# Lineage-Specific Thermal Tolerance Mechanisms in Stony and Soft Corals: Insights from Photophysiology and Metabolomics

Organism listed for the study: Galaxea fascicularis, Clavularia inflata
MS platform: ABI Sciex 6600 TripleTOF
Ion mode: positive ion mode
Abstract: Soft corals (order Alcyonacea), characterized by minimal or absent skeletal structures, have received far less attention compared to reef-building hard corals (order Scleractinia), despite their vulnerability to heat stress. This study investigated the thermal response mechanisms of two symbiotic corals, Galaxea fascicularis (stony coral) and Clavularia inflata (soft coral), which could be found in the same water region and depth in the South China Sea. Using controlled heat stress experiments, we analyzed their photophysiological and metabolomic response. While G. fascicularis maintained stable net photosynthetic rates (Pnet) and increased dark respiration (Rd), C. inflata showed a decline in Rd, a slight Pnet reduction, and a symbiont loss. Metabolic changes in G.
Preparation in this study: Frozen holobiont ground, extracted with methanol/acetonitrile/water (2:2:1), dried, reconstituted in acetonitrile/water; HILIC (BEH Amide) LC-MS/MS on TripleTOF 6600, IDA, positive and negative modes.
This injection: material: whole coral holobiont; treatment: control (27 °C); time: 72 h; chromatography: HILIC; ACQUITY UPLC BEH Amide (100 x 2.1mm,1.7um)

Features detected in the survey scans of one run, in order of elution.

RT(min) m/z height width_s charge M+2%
0.47 432.177 6.3e6 3 - -
0.47 1072.400 5.4e6 3 1 -
0.47 394.161 4.7e6 3 - -
0.47 1086.416 4.5e6 4 1 -
0.47 1015.377 4.1e6 4 - -
0.47 598.313 3.7e6 8 - -
0.47 536.276 2.7e6 4 - -
0.47 228.087 2.5e6 3 - -
0.47 746.289 2.4e6 3 - -
0.47 538.291 2.2e6 3 - -
0.47 450.151 2.1e6 6 - -
0.47 555.289 1.8e6 3 - -
0.47 455.254 1.7e6 4 - -
0.48 818.321 8.3e6 3 - -
0.48 544.177 7.7e6 3 - -
0.48 615.339 7.0e6 3 - -
0.48 609.253 6.5e6 5 - -
0.48 571.313 3.9e6 3 - -
0.48 831.304 3.6e6 5 - -
0.48 737.252 3.2e6 2 - -
0.48 748.267 3.1e6 6 - -
0.49 876.314 1.5e7 2 - -
0.49 426.151 1.0e7 3 - -
0.49 751.267 8.8e6 3 - -
0.49 728.217 7.9e6 2 - -
0.49 608.257 5.1e6 3 - -
0.49 844.286 4.2e6 3 - -
0.49 706.257 3.5e6 3 - -
0.49 92.925 2.5e6 3 - -
0.50 457.193 1.4e7 4 - -
0.50 457.270 3.4e6 3 - -
0.52 644.354 1.2e7 3 - -
0.52 490.182 1.2e7 3 - -
0.52 464.167 1.2e7 6 - -
0.52 75.475 1.0e7 3 - -
0.52 820.326 9.4e6 3 - -
0.52 672.353 9.0e6 3 - -
0.52 372.119 7.5e6 2 - -
0.52 535.280 7.0e6 3 - -
0.52 626.344 5.0e6 3 - -
